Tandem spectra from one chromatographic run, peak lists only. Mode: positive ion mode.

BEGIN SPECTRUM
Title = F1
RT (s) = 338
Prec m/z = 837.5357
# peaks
(837.528 100)
(696.502 60)
(652.534 21)
(577.513 19)
(695.501 5)
(779.530 3)
(184.072 3)
(651.523 2)
END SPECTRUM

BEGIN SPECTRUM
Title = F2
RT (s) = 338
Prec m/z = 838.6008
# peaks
(780.550 100)
(184.073 19)
(697.503 12)
(653.543 6)
(578.519 5)
END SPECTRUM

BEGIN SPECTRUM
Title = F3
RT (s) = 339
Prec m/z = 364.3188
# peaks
(91.056 100)
(255.232 65)
(364.314 58)
(219.212 18)
(153.132 10)
(237.223 9)
(199.165 7)
(281.153 7)
(281.206 7)
(69.073 6)
(347.288 6)
(88.116 5)
(65.037 5)
(304.174 4)
END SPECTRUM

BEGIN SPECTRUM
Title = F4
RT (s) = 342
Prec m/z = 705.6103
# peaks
(184.073 100)
(185.076 34)
(186.077 16)
(687.569 5)
(124.999 4)
END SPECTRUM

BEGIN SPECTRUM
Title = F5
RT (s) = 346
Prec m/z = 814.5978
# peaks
(756.551 100)
(629.539 68)
(184.073 30)
(673.507 16)
(628.536 14)
(627.530 9)
END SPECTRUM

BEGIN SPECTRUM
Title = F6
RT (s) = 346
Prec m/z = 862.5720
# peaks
(844.610 100)
(520.507 79)
(682.559 42)
(264.269 28)
(538.518 15)
(700.569 15)
(502.497 14)
(804.548 12)
END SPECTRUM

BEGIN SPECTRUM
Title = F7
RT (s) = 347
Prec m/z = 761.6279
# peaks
(703.571 100)
(184.073 45)
(620.471 12)
(576.504 7)
(718.451 5)
END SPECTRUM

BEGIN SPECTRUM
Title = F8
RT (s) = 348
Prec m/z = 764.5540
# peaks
(764.549 100)
(623.500 39)
(184.073 18)
(337.275 2)
END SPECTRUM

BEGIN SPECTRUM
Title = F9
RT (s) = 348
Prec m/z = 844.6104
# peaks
(844.604 100)
(757.555 83)
(184.072 12)
(756.554 9)
(647.506 4)
(264.267 4)
END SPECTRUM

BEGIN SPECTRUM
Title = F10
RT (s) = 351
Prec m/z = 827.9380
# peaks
(627.527 100)
(184.072 94)
(628.543 55)
(807.570 42)
(341.304 28)
(811.523 20)
(806.559 15)
(628.520 14)
(810.526 10)
(645.500 9)
(809.576 7)
(808.578 7)
(645.475 7)
(185.076 5)
(808.546 5)
(768.461 5)
(769.451 5)
(769.474 5)
(671.508 4)
END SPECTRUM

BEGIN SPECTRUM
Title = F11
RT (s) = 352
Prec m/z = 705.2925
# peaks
(184.073 100)
(185.076 43)
(186.078 19)
(687.567 7)
(703.325 4)
END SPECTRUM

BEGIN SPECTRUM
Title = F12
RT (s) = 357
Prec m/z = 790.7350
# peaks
(184.073 100)
(649.510 68)
(369.351 37)
(404.387 11)
(782.568 10)
(732.549 8)
(605.541 8)
(648.504 6)
(788.048 5)
(647.499 5)
END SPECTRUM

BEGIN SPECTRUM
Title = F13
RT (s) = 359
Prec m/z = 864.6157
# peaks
(806.567 100)
(184.073 13)
END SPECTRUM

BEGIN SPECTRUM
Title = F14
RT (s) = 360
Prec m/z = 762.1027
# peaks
(621.485 100)
(184.073 22)
(719.456 18)
(704.582 14)
(577.520 11)
(703.571 11)
(599.500 10)
(703.465 4)
(164.008 4)
END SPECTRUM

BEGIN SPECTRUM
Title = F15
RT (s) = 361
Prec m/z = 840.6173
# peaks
(782.566 100)
(184.073 15)
END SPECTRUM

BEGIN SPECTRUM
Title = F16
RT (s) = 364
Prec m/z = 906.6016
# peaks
(906.593 100)
(806.565 11)
(629.550 10)
(184.073 10)
(807.573 3)
(807.544 3)
(889.572 2)
(846.534 1)
(832.592 1)
(862.526 1)
(787.445 1)
(846.501 1)
(832.577 1)
END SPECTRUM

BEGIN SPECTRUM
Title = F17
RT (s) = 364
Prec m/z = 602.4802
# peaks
(602.475 100)
(337.271 39)
(335.258 31)
(585.451 25)
(567.440 22)
(257.209 21)
(283.228 7)
(307.230 6)
(255.196 4)
(305.213 4)
(385.282 3)
(309.237 3)
(231.172 3)
(285.224 3)
(213.163 3)
(293.224 2)
(233.194 2)
(285.247 2)
(189.161 2)
(359.260 2)
(81.071 2)
(187.144 2)
(385.261 2)
(281.219 2)
(227.180 2)
(121.060 2)
(183.169 2)
(267.212 2)
END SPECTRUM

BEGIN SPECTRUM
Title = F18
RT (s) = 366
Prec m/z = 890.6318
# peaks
(807.568 100)
(832.582 14)
(806.565 12)
(184.073 12)
(890.635 8)
END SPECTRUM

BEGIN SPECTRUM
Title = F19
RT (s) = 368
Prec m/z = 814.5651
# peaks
(814.567 100)
(629.547 30)
(806.569 29)
(184.073 15)
(673.514 13)
(628.539 1)
END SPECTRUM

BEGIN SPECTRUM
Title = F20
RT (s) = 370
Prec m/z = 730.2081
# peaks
(589.507 100)
(184.074 57)
(588.505 31)
(587.504 7)
(712.578 6)
(185.076 5)
END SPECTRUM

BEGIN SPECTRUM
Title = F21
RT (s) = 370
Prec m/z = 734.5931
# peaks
(184.073 100)
(185.076 39)
(186.077 17)
(732.213 6)
(125.000 4)
END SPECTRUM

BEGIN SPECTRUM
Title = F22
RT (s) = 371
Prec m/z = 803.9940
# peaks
(783.567 100)
(782.565 78)
(184.073 75)
(784.576 58)
(758.567 28)
(621.482 18)
(745.477 17)
(185.077 8)
(623.501 4)
END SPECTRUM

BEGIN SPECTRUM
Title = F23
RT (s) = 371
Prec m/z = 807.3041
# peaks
(184.073 100)
(185.075 34)
(804.993 17)
(125.000 9)
END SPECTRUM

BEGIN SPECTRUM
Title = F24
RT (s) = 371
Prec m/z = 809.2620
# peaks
(184.074 100)
(185.076 30)
(186.078 15)
(806.997 7)
END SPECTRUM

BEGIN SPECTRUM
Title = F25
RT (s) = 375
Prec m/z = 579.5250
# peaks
(579.533 100)
(338.276 11)
(544.439 10)
(562.459 5)
(311.258 3)
(285.243 3)
(312.265 2)
(337.274 2)
(281.208 2)
(189.162 2)
(337.283 2)
(282.206 1)
(309.242 1)
(208.175 1)
(67.062 1)
(310.247 1)
(307.239 1)
(282.226 1)
(562.439 1)
(137.094 1)
(81.074 1)
END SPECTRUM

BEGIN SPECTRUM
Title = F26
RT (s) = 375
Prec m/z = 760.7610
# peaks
(184.073 100)
(185.075 57)
(186.077 32)
(758.148 12)
(125.000 8)
END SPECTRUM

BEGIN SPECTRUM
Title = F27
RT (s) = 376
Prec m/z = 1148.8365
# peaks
(758.561 100)
(780.546 66)
(1148.828 46)
(781.546 40)
(759.577 26)
(782.565 22)
(184.073 9)
(721.467 6)
END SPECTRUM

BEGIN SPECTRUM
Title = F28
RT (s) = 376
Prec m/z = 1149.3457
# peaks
(758.563 100)
(782.561 48)
(759.569 22)
(780.547 20)
(781.549 17)
(184.073 7)
(783.570 5)
END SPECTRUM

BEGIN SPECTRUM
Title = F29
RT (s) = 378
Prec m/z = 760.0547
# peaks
(184.073 100)
(185.076 29)
(125.000 7)
END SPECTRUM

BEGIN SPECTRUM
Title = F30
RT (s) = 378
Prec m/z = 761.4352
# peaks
(184.073 100)
(185.076 45)
(186.078 34)
(759.142 7)
(187.080 5)
END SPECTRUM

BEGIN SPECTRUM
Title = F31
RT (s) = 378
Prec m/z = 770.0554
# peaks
(758.566 100)
(759.569 81)
(184.073 45)
(770.051 32)
(600.503 22)
(721.476 19)
(627.525 16)
(722.479 11)
(601.512 10)
(597.472 9)
(628.515 8)
(598.485 6)
(629.540 5)
(760.571 5)
(599.512 4)
(185.075 4)
(628.537 4)
END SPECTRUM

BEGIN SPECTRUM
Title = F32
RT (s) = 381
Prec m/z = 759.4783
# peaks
(184.073 100)
(185.075 40)
(757.146 16)
(125.000 11)
(184.962 5)
(86.098 4)
END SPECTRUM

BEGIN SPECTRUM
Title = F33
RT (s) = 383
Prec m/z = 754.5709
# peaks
(754.565 100)
(599.503 27)
(184.074 16)
(613.518 10)
(313.273 3)
END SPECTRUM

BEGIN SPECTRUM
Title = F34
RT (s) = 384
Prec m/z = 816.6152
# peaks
(758.567 100)
(184.074 43)
(675.532 40)
(631.563 8)
(808.582 5)
END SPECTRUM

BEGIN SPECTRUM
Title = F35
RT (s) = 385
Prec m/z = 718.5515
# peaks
(577.508 100)
(576.506 16)
(575.502 12)
END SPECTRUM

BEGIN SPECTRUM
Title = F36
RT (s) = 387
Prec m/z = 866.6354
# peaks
(808.581 100)
(866.626 52)
(767.538 32)
(626.520 28)
(184.072 12)
(625.519 10)
(806.485 9)
(681.579 9)
(766.539 8)
END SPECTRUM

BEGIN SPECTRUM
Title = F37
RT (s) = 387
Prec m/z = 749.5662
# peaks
(386.277 100)
(385.273 76)
(608.510 44)
(364.261 44)
(365.263 35)
(184.073 8)
(509.286 7)
(731.519 6)
(266.284 4)
END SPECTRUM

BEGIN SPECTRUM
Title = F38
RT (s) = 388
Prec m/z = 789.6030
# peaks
(789.595 100)
(648.503 19)
(746.482 10)
(184.072 9)
(604.537 6)
(186.077 5)
(185.077 4)
(626.520 3)
(730.491 2)
(187.080 2)
(164.009 2)
(647.477 1)
(649.509 1)
(603.526 1)
END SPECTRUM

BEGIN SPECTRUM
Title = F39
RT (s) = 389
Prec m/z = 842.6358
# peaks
(784.581 100)
(842.630 33)
(184.073 12)
(701.548 5)
END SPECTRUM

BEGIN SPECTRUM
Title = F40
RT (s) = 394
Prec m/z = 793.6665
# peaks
(184.073 100)
(185.075 38)
(652.535 19)
(791.060 17)
(125.000 11)
(184.962 5)
(86.098 4)
END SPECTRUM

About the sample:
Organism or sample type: Mus musculus
Health: diabetic
Genotype: db/db
Enos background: +/+
Material: kidney
Study: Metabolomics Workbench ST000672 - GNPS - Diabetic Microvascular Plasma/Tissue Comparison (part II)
